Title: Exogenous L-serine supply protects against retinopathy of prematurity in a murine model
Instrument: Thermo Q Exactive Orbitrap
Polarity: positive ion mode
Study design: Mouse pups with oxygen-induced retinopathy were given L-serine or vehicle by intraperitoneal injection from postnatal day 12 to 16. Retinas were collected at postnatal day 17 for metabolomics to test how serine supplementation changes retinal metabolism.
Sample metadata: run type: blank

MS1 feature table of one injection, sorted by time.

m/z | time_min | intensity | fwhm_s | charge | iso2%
245.1852 | 3.39 | 1.9e4 | 6 | - | -
324.1460 | 3.39 | 1.9e4 | 6 | - | -
151.0320 | 3.39 | 1.9e4 | 13 | - | -
129.0657 | 3.39 | 1.8e4 | 21 | - | -
194.1169 | 3.39 | 1.7e4 | 26 | - | -
213.1113 | 3.39 | 1.6e4 | 9 | - | -
562.3413 | 3.39 | 1.6e4 | 8 | - | -
652.4097 | 3.39 | 1.5e4 | 5 | - | -
124.0505 | 3.39 | 1.5e4 | 16 | - | -
560.3260 | 3.39 | 1.5e4 | 7 | - | -
103.0868 | 3.39 | 1.5e4 | 18 | - | -
213.1478 | 3.39 | 1.4e4 | 13 | - | -
139.0612 | 3.39 | 1.4e4 | 24 | - | -
224.9874 | 3.39 | 1.4e4 | 22 | - | -
223.1533 | 3.39 | 1.4e4 | 12 | - | -
200.1273 | 3.39 | 1.3e4 | 47 | - | -
181.0854 | 3.39 | 1.3e4 | 22 | - | -
172.0711 | 3.39 | 1.2e4 | 21 | - | -
214.2521 | 3.39 | 1.2e4 | 8 | - | -
345.9486 | 3.39 | 1.1e4 | 10 | - | -
191.1059 | 3.39 | 1.1e4 | 12 | - | -
131.0701 | 3.39 | 1.1e4 | 13 | - | -
145.0968 | 3.39 | 9.9e3 | 9 | - | -
181.1078 | 3.39 | 9.5e3 | 14 | - | -
126.1024 | 3.39 | 8.0e3 | 14 | - | -
267.1790 | 3.41 | 2.7e4 | 9 | - | -
432.2789 | 3.41 | 2.6e4 | 7 | - | -
520.3314 | 3.41 | 2.6e4 | 8 | - | -
476.3052 | 3.41 | 2.3e4 | 7 | - | -
159.1123 | 3.41 | 2.0e4 | 9 | - | -
146.9474 | 3.41 | 2.0e4 | 45 | - | -
156.1015 | 3.41 | 1.9e4 | 19 | - | -
231.1694 | 3.41 | 1.8e4 | 12 | - | -
584.3552 | 3.41 | 1.7e4 | 8 | - | -
200.2366 | 3.41 | 1.3e4 | 8 | - | -
69.0341 | 3.41 | 1.3e4 | 24 | - | -
184.0599 | 3.41 | 1.3e4 | 7 | - | -
210.8981 | 3.41 | 1.2e4 | 22 | - | -
152.1065 | 3.41 | 1.1e4 | 34 | - | -
122.0572 | 3.41 | 7.4e3 | 26 | - | -
117.0659 | 3.43 | 4.5e4 | 9 | - | -
315.2995 | 3.43 | 4.2e4 | 5 | - | -
192.8871 | 3.43 | 4.1e4 | 26 | - | -
99.0669 | 3.43 | 3.4e4 | 12 | - | -
365.0472 | 3.43 | 3.3e4 | 8 | - | -
180.1013 | 3.43 | 3.1e4 | 8 | - | -
265.1635 | 3.43 | 2.7e4 | 26 | - | -
145.9788 | 3.43 | 2.7e4 | 543 | - | -
135.1013 | 3.43 | 2.6e4 | 16 | - | -
151.0976 | 3.43 | 2.5e4 | 16 | - | -
388.2530 | 3.43 | 2.4e4 | 17 | - | -
127.0613 | 3.43 | 2.3e4 | 10 | - | -
142.0609 | 3.43 | 2.2e4 | 17 | - | -
147.0124 | 3.43 | 2.0e4 | 29 | - | -
142.0972 | 3.43 | 2.0e4 | 9 | - | -
230.0528 | 3.43 | 1.8e4 | 28 | - | -
131.0813 | 3.43 | 1.8e4 | 14 | - | -
221.8966 | 3.43 | 1.8e4 | 22 | - | -
255.1192 | 3.43 | 1.7e4 | 9 | - | -
144.0765 | 3.43 | 1.7e4 | 9 | - | -
167.0922 | 3.43 | 1.7e4 | 27 | - | -
540.3283 | 3.43 | 1.6e4 | 12 | - | -
147.9769 | 3.43 | 1.5e4 | 336 | - | -
316.2835 | 3.43 | 1.5e4 | 5 | - | -
134.0711 | 3.43 | 1.4e4 | 38 | - | -
147.0760 | 3.43 | 1.4e4 | 26 | - | -
138.1023 | 3.43 | 1.3e4 | 30 | - | -
126.0741 | 3.43 | 1.3e4 | 53 | - | -
139.0975 | 3.43 | 1.3e4 | 16 | - | -
212.8963 | 3.43 | 1.2e4 | 18 | - | -
385.9840 | 3.43 | 1.2e4 | 20 | - | -
114.1135 | 3.43 | 1.0e4 | 60 | - | -
222.0065 | 3.43 | 1.0e4 | 11 | - | -
111.1169 | 3.43 | 9.8e3 | 98 | - | -
231.0463 | 3.43 | 8.8e3 | 13 | - | -
236.9155 | 3.45 | 3.2e4 | 25 | - | -
125.0596 | 3.45 | 3.0e4 | 14 | - | -
128.9533 | 3.45 | 1.6e4 | 28 | - | -
154.0858 | 3.45 | 1.3e4 | 66 | - | -
141.1019 | 3.45 | 9.2e3 | 69 | - | -
146.9481 | 3.48 | 1.9e4 | 37 | - | -
207.1484 | 3.48 | 1.5e4 | 12 | - | -
97.9916 | 3.50 | 2.9e4 | 26 | - | -
144.9272 | 3.50 | 1.1e4 | 44 | - | -
190.0501 | 3.52 | 3.7e4 | 85 | - | -
191.1100 | 3.52 | 1.6e4 | 21 | - | -
148.0963 | 3.52 | 1.0e4 | 29 | - | -
143.1064 | 3.52 | 9.6e3 | 26 | - | -
220.9900 | 3.52 | 7.1e3 | 27 | - | -
344.2267 | 3.54 | 3.2e4 | 26 | - | -
140.1067 | 3.54 | 2.2e4 | 29 | - | -
174.1483 | 3.54 | 1.9e4 | 37 | - | -
170.0806 | 3.54 | 8.8e3 | 13 | - | -
106.0864 | 3.54 | 8.3e3 | 20 | - | -
199.0957 | 3.54 | 7.0e3 | 13 | - | -
345.9534 | 3.54 | 6.9e3 | 20 | - | -
168.9923 | 3.56 | 2.8e4 | 5 | - | -
327.2002 | 3.56 | 1.3e4 | 22 | - | -
286.9787 | 3.56 | 7.2e3 | 8 | - | -
332.9629 | 3.59 | 4.8e4 | 9 | - | -
217.1539 | 3.59 | 3.5e4 | 85 | - | -
229.9140 | 3.59 | 1.7e4 | 12 | - | -
274.9348 | 3.59 | 1.6e4 | 12 | - | -
133.0758 | 3.59 | 1.2e4 | 117 | - | -
268.0450 | 3.59 | 1.0e4 | 12 | - | -
334.9588 | 3.59 | 1.0e4 | 7 | - | -
179.1271 | 3.61 | 2.4e4 | 28 | - | -
135.0133 | 3.61 | 1.1e4 | 9 | - | -
231.9124 | 3.61 | 9.3e3 | 5 | - | -
133.0313 | 3.61 | 6.6e3 | 22 | - | -
183.9879 | 3.63 | 3.3e4 | 15 | - | -
317.9364 | 3.63 | 2.4e4 | 11 | - | -
349.9083 | 3.63 | 2.0e4 | 11 | - | -
227.9428 | 3.63 | 1.7e4 | 17 | - | -
303.9959 | 3.63 | 1.3e4 | 12 | - | -
207.0037 | 3.63 | 1.2e4 | 25 | - | -
400.8943 | 3.63 | 1.2e4 | 7 | - | -
137.0246 | 3.63 | 1.0e4 | 31 | - | -
166.9852 | 3.63 | 1.0e4 | 9 | - | -
116.0706 | 3.65 | 4.2e4 | 22 | - | -
144.9506 | 3.65 | 3.1e4 | 17 | - | -
183.0039 | 3.65 | 2.9e4 | 17 | - | -
168.0334 | 3.65 | 1.3e4 | 9 | - | -
351.9060 | 3.65 | 1.2e4 | 8 | - | -
250.0853 | 3.65 | 1.1e4 | 13 | - | -
319.9344 | 3.65 | 1.1e4 | 11 | - | -
359.8734 | 3.65 | 7.8e3 | 13 | - | -
225.1259 | 3.65 | 6.4e3 | 20 | - | -
128.0816 | 3.68 | 3.9e4 | 5 | - | -
115.0865 | 3.68 | 2.9e4 | 7 | - | -
156.0763 | 3.68 | 2.8e4 | 5 | - | -
99.0920 | 3.68 | 2.1e4 | 9 | - | -
145.0967 | 3.68 | 1.8e4 | 9 | - | -
143.0812 | 3.68 | 1.5e4 | 20 | - | -
168.1123 | 3.68 | 1.0e4 | 15 | - | -
150.1021 | 3.68 | 9.8e3 | 9 | - | -
515.4114 | 3.70 | 7.6e3 | 39 | - | -
150.1120 | 3.70 | 6.8e3 | 22 | - | -
144.0652 | 3.70 | 6.5e3 | 15 | - | -
184.9205 | 3.72 | 7.3e3 | 15 | - | -
144.1380 | 3.74 | 8.9e3 | 21 | - | -
359.0243 | 3.74 | 6.3e3 | 21 | - | -
129.1020 | 3.76 | 2.4e4 | 18 | - | -
356.2896 | 3.76 | 1.3e4 | 201 | - | -
751.5635 | 3.76 | 8.7e3 | 36 | - | -
300.2005 | 3.79 | 4.6e4 | 32 | 1 | -
198.0518 | 3.79 | 4.2e4 | 16 | - | -
169.0966 | 3.79 | 1.5e4 | 39 | - | -
357.1458 | 3.79 | 1.2e4 | 118 | - | -
241.1036 | 3.79 | 1.1e4 | 58 | - | -
412.8890 | 3.79 | 6.6e3 | 12 | - | -
177.1015 | 3.81 | 1.1e4 | 17 | - | -
209.1375 | 3.81 | 9.2e3 | 57 | - | -
152.1276 | 3.81 | 8.2e3 | 11 | - | -
222.0517 | 3.81 | 7.1e3 | 8 | - | -
264.9835 | 3.81 | 6.4e3 | 13 | - | -
145.0130 | 3.83 | 3.5e4 | 17 | - | -
299.0990 | 3.83 | 2.0e4 | 36 | - | -
120.0556 | 3.83 | 1.9e4 | 15 | - | -
74.1084 | 3.83 | 1.0e4 | 74 | - | -
341.0921 | 3.83 | 7.4e3 | 23 | - | -
116.0635 | 3.85 | 2.0e4 | 36 | - | -
284.1773 | 3.85 | 7.9e3 | 18 | - | -
126.0772 | 3.85 | 6.3e3 | 28 | - | -
373.1196 | 3.85 | 6.2e3 | 11 | - | -
184.1689 | 3.87 | 6.6e3 | 14 | - | -
225.1952 | 3.87 | 6.2e3 | 24 | - | -
309.2260 | 3.87 | 6.1e3 | 8 | - | -
212.1637 | 3.89 | 6.5e3 | 36 | - | -
256.1744 | 3.92 | 3.6e4 | 31 | - | -
342.2627 | 3.92 | 1.0e4 | 65 | - | -
93.0450 | 3.92 | 6.4e3 | 50 | - | -
193.1620 | 3.94 | 9.3e3 | 24 | - | -
152.1065 | 3.94 | 8.9e3 | 70 | - | -
117.0658 | 3.96 | 2.1e4 | 5 | - | -
141.0768 | 3.96 | 1.6e4 | 7 | - | -
151.0974 | 3.96 | 1.2e4 | 13 | - | -
124.0756 | 3.96 | 1.1e4 | 66 | - | -
142.0972 | 3.96 | 8.9e3 | 22 | - | -
127.0612 | 3.96 | 7.8e3 | 14 | - | -
69.0453 | 3.96 | 7.6e3 | 23 | - | -
151.0861 | 3.96 | 7.6e3 | 45 | - | -
139.0610 | 3.96 | 6.4e3 | 12 | - | -
393.2846 | 3.99 | 1.1e4 | 23 | - | -
132.0765 | 3.99 | 9.4e3 | 27 | - | -
313.2725 | 4.01 | 1.1e4 | 101 | - | -
343.9505 | 4.01 | 7.9e3 | 10 | - | -
238.9136 | 4.01 | 6.3e3 | 40 | - | -
376.2580 | 4.03 | 1.1e4 | 19 | - | -
74.0856 | 4.03 | 8.9e3 | 40 | - | -
157.0854 | 4.03 | 6.5e3 | 35 | - | -
353.9349 | 4.08 | 1.4e4 | 131 | - | -
300.0916 | 4.08 | 8.8e3 | 29 | - | -
164.1357 | 4.08 | 7.6e3 | 61 | - | -
204.1223 | 4.08 | 7.2e3 | 29 | - | -
159.1568 | 4.08 | 6.7e3 | 5 | - | -
152.9480 | 4.10 | 1.1e4 | 110 | - | -
163.0384 | 4.10 | 9.7e3 | 33 | - | -
433.3299 | 4.10 | 7.5e3 | 36 | - | -
332.9513 | 4.10 | 7.2e3 | 11 | - | -
373.1197 | 4.10 | 6.8e3 | 10 | - | -
116.0165 | 4.12 | 1.4e4 | 15 | - | -
74.1087 | 4.12 | 9.4e3 | 17 | - | -
182.1381 | 4.12 | 7.7e3 | 12 | - | -
181.0852 | 4.12 | 6.0e3 | 25 | - | -
208.1266 | 4.15 | 1.1e4 | 179 | - | -
225.1258 | 4.15 | 6.3e3 | 13 | - | -
82.0656 | 4.17 | 1.5e4 | 104 | - | -
174.1119 | 4.17 | 9.7e3 | 83 | - | -
199.0957 | 4.17 | 7.5e3 | 37 | - | -
133.0857 | 4.19 | 2.0e4 | 29 | - | -
212.1485 | 4.19 | 1.5e4 | 27 | - | -
379.2367 | 4.19 | 7.9e3 | 141 | - | -
130.0683 | 4.19 | 7.7e3 | 25 | - | -
252.9962 | 4.19 | 6.4e3 | 21 | - | -
144.1380 | 4.19 | 6.1e3 | 13 | - | -
177.1114 | 4.21 | 1.2e4 | 29 | - | -
721.6434 | 4.21 | 1.0e4 | 156 | - | -
355.9330 | 4.21 | 7.1e3 | 53 | - | -
138.0910 | 4.23 | 4.4e4 | 22 | - | -
155.1061 | 4.23 | 1.9e4 | 26 | - | -
212.1003 | 4.23 | 1.3e4 | 25 | - | -
265.0024 | 4.23 | 9.7e3 | 129 | - | -
234.0063 | 4.23 | 8.4e3 | 26 | - | -
388.3408 | 4.23 | 6.0e3 | 34 | - | -
128.0527 | 4.25 | 4.9e4 | 36 | - | -
227.1745 | 4.25 | 1.7e4 | 24 | - | -
110.0602 | 4.25 | 1.5e4 | 45 | - | -
532.4378 | 4.25 | 1.2e4 | 160 | - | -
296.9777 | 4.25 | 1.0e4 | 25 | - | -
231.0463 | 4.25 | 6.8e3 | 35 | - | -
464.9927 | 4.25 | 6.7e3 | 9 | - | -
124.1120 | 4.25 | 6.3e3 | 18 | - | -
172.1326 | 4.25 | 6.0e3 | 29 | - | -
320.0425 | 4.28 | 5.5e4 | 22 | 1 | 41
233.0159 | 4.28 | 3.2e4 | 24 | - | -
232.0082 | 4.28 | 2.4e4 | 28 | - | -
259.1166 | 4.28 | 6.9e3 | 26 | - | -
309.2259 | 4.32 | 6.3e3 | 18 | - | -
222.0050 | 4.32 | 6.1e3 | 38 | - | -
187.0959 | 4.32 | 6.1e3 | 28 | - | -
198.1844 | 4.32 | 6.0e3 | 9 | - | -
145.0135 | 4.34 | 3.5e4 | 11 | - | -
203.1383 | 4.34 | 3.3e4 | 33 | - | -
311.9833 | 4.34 | 1.0e4 | 28 | - | -
313.9816 | 4.34 | 8.3e3 | 30 | - | -
429.0106 | 4.34 | 7.1e3 | 26 | - | -
341.0918 | 4.34 | 6.2e3 | 25 | - | -
177.1268 | 4.34 | 6.2e3 | 45 | - | -
235.0142 | 4.36 | 1.5e4 | 24 | - | -
228.1334 | 4.36 | 8.0e3 | 21 | - | -
372.1491 | 4.36 | 7.7e3 | 32 | - | -
282.0468 | 4.36 | 6.8e3 | 28 | - | -
412.8882 | 4.36 | 6.5e3 | 8 | - | -
227.9428 | 4.36 | 6.1e3 | 8 | - | -
145.0766 | 4.36 | 6.0e3 | 8 | - | -
140.0702 | 4.38 | 6.6e3 | 57 | - | -
184.1326 | 4.38 | 6.1e3 | 22 | - | -
151.0112 | 4.41 | 8.2e3 | 83 | - | -
145.0142 | 4.43 | 2.7e4 | 11 | - | -
132.0653 | 4.43 | 1.1e4 | 20 | - | -
311.2611 | 4.43 | 6.5e3 | 44 | - | -
214.2521 | 4.43 | 6.2e3 | 69 | - | -
156.0763 | 4.45 | 3.8e4 | 7 | - | -
89.0713 | 4.45 | 3.8e4 | 5 | - | -
128.0816 | 4.45 | 3.7e4 | 5 | - | -
141.0768 | 4.45 | 3.3e4 | 4 | - | -
153.0766 | 4.45 | 2.4e4 | 8 | - | -
167.0923 | 4.45 | 2.3e4 | 7 | - | -
116.0819 | 4.45 | 2.2e4 | 5 | - | -
139.0611 | 4.45 | 2.1e4 | 9 | - | -
225.0974 | 4.45 | 8.4e3 | 16 | - | -
150.0657 | 4.45 | 8.2e3 | 45 | - | -
76.0398 | 4.45 | 8.1e3 | 16 | - | -
122.0600 | 4.45 | 7.4e3 | 26 | - | -
69.0453 | 4.45 | 7.3e3 | 16 | - | -
150.1020 | 4.45 | 6.7e3 | 18 | - | -
421.3340 | 4.45 | 6.0e3 | 66 | - | -
120.0556 | 4.45 | 6.0e3 | 11 | - | -
194.8853 | 4.47 | 2.8e4 | 301 | - | -
170.1534 | 4.47 | 8.4e3 | 80 | - | -
399.3456 | 4.47 | 6.9e3 | 76 | - | -
199.9845 | 4.50 | 7.4e3 | 29 | - | -
469.9369 | 4.54 | 8.9e3 | 144 | - | -
420.3175 | 4.56 | 8.3e3 | 74 | - | -
144.9510 | 4.58 | 2.3e4 | 7 | - | -
181.1216 | 4.58 | 6.1e3 | 16 | - | -
251.0458 | 4.58 | 6.1e3 | 18 | - | -
123.0797 | 4.60 | 2.5e4 | 8 | - | -
230.1392 | 4.63 | 1.4e4 | 160 | - | -
159.1568 | 4.65 | 7.3e3 | 8 | - | -
124.0522 | 4.67 | 1.6e4 | 14 | - | -
447.3949 | 4.67 | 7.6e3 | 116 | - | -
242.2832 | 4.67 | 6.9e3 | 64 | - | -
168.1225 | 4.69 | 5.5e4 | 18 | - | -
145.0141 | 4.69 | 2.3e4 | 5 | - | -
119.0604 | 4.69 | 1.0e4 | 20 | - | -
447.3456 | 4.69 | 1.0e4 | 144 | - | -
228.1198 | 4.69 | 9.1e3 | 21 | - | -
259.1220 | 4.69 | 7.8e3 | 121 | - | -
121.0315 | 4.69 | 7.2e3 | 33 | - | -
187.1434 | 4.69 | 6.3e3 | 22 | - | -
117.1055 | 4.69 | 6.2e3 | 20 | - | -
310.0457 | 4.71 | 1.2e4 | 43 | - | -
106.0527 | 4.71 | 9.6e3 | 223 | - | -
133.0313 | 4.71 | 6.4e3 | 18 | - | -
127.0612 | 4.76 | 5.5e4 | 7 | - | -
142.0972 | 4.76 | 5.1e4 | 7 | - | -
123.0664 | 4.76 | 4.8e4 | 5 | - | -
127.0501 | 4.76 | 3.9e4 | 5 | - | -
179.0921 | 4.76 | 3.7e4 | 8 | - | -
111.0666 | 4.76 | 3.7e4 | 5 | - | -
100.0396 | 4.76 | 3.7e4 | 5 | - | -
145.0967 | 4.76 | 3.6e4 | 8 | - | -
143.0812 | 4.76 | 3.5e4 | 7 | - | -
141.0655 | 4.76 | 3.5e4 | 5 | - | -
96.0560 | 4.76 | 3.5e4 | 5 | - | -
128.0453 | 4.76 | 3.3e4 | 8 | - | -
138.1023 | 4.76 | 3.3e4 | 8 | - | -
149.0817 | 4.76 | 3.2e4 | 5 | - | -
165.1130 | 4.76 | 3.2e4 | 292 | - | -
139.0611 | 4.76 | 3.2e4 | 7 | - | -
165.0766 | 4.76 | 3.1e4 | 11 | - | -
193.1077 | 4.76 | 3.0e4 | 5 | - | -
168.1126 | 4.76 | 3.0e4 | 5 | - | -
163.0972 | 4.76 | 2.9e4 | 7 | - | -
195.0869 | 4.76 | 2.7e4 | 5 | - | -
72.0449 | 4.76 | 2.6e4 | 11 | - | -
172.0711 | 4.76 | 2.5e4 | 7 | - | -
129.1020 | 4.76 | 2.3e4 | 5 | - | -
184.1074 | 4.76 | 2.1e4 | 5 | - | -
150.1021 | 4.76 | 2.1e4 | 9 | - | -
74.0718 | 4.76 | 2.0e4 | 7 | - | -
155.0810 | 4.76 | 2.0e4 | 36 | - | -
139.0863 | 4.76 | 2.0e4 | 11 | - | -
151.0610 | 4.76 | 2.0e4 | 14 | - | -
150.0658 | 4.76 | 1.9e4 | 5 | - | -
107.0605 | 4.76 | 1.8e4 | 32 | - | -
164.0813 | 4.76 | 1.7e4 | 9 | - | -
161.0915 | 4.76 | 1.5e4 | 7 | - | -
187.0033 | 4.76 | 1.4e4 | 49 | - | -
120.0556 | 4.76 | 1.1e4 | 13 | - | -
150.0770 | 4.76 | 1.0e4 | 8 | - | -
153.0653 | 4.76 | 9.9e3 | 60 | - | -
125.1072 | 4.76 | 9.8e3 | 17 | - | -
121.0759 | 4.76 | 8.6e3 | 26 | - | -
166.1070 | 4.76 | 8.1e3 | 21 | - | -
270.0532 | 4.78 | 1.2e4 | 38 | - | -
284.3301 | 4.78 | 1.2e4 | 150 | - | -
131.0700 | 4.80 | 7.7e3 | 42 | - | -
253.1901 | 4.82 | 1.1e4 | 14 | - | -
180.1012 | 4.82 | 6.1e3 | 50 | - | -
96.0447 | 4.85 | 5.3e4 | 16 | - | -
350.0771 | 4.85 | 6.7e3 | 20 | - | -
187.1435 | 4.85 | 6.0e3 | 17 | - | -
108.0683 | 4.87 | 1.1e4 | 22 | - | -
151.0749 | 4.87 | 1.1e4 | 25 | - | -
74.0856 | 4.87 | 8.8e3 | 26 | - | -
282.0468 | 4.87 | 7.7e3 | 50 | - | -
209.1528 | 4.87 | 6.9e3 | 86 | - | -
144.9498 | 4.89 | 3.6e4 | 9 | - | -
145.0143 | 4.89 | 2.5e4 | 9 | - | -
396.9147 | 4.89 | 1.6e4 | 121 | - | -
257.1486 | 4.89 | 9.1e3 | 49 | - | -
387.1354 | 4.89 | 7.9e3 | 72 | - | -
187.0958 | 4.89 | 7.1e3 | 25 | - | -
224.1484 | 4.89 | 7.0e3 | 37 | - | -
135.1013 | 4.89 | 6.9e3 | 73 | - | -
332.9513 | 4.89 | 6.2e3 | 31 | - | -
192.8871 | 4.91 | 2.9e4 | 302 | - | -
257.9542 | 4.91 | 1.1e4 | 198 | - | -
368.4237 | 4.91 | 7.0e3 | 40 | - | -
388.3408 | 4.91 | 6.8e3 | 47 | - | -
252.9962 | 4.91 | 6.3e3 | 53 | - | -
307.0264 | 4.93 | 3.9e4 | 101 | - | -
391.9593 | 4.93 | 1.6e4 | 109 | - | -
183.9879 | 4.93 | 1.3e4 | 20 | - | -
663.4520 | 4.93 | 1.2e4 | 137 | - | -
227.0881 | 4.93 | 8.1e3 | 29 | - | -
251.0458 | 4.93 | 6.8e3 | 14 | - | -
150.0545 | 4.93 | 6.6e3 | 48 | - | -
429.0107 | 4.93 | 6.4e3 | 16 | - | -
184.1325 | 4.93 | 6.4e3 | 8 | - | -
200.2365 | 4.93 | 6.0e3 | 11 | - | -
263.0368 | 4.95 | 3.9e4 | 123 | - | -
297.1410 | 4.95 | 9.6e3 | 46 | - | -
238.9136 | 4.95 | 8.3e3 | 12 | - | -
123.1168 | 4.95 | 7.7e3 | 13 | - | -
433.3300 | 4.95 | 7.6e3 | 69 | - | -
200.0577 | 4.95 | 7.2e3 | 36 | - | -
144.0652 | 4.98 | 1.6e4 | 29 | - | -
212.1637 | 4.98 | 6.8e3 | 31 | - | -
142.0496 | 4.98 | 6.7e3 | 41 | - | -
225.1259 | 4.98 | 6.1e3 | 38 | - | -
170.1534 | 5.00 | 8.9e3 | 102 | - | -
373.1198 | 5.00 | 8.8e3 | 225 | - | -
327.0769 | 5.00 | 7.0e3 | 20 | - | -
198.1845 | 5.02 | 6.3e3 | 37 | - | -
111.0804 | 5.04 | 8.8e3 | 22 | - | -
204.1223 | 5.04 | 6.0e3 | 9 | - | -
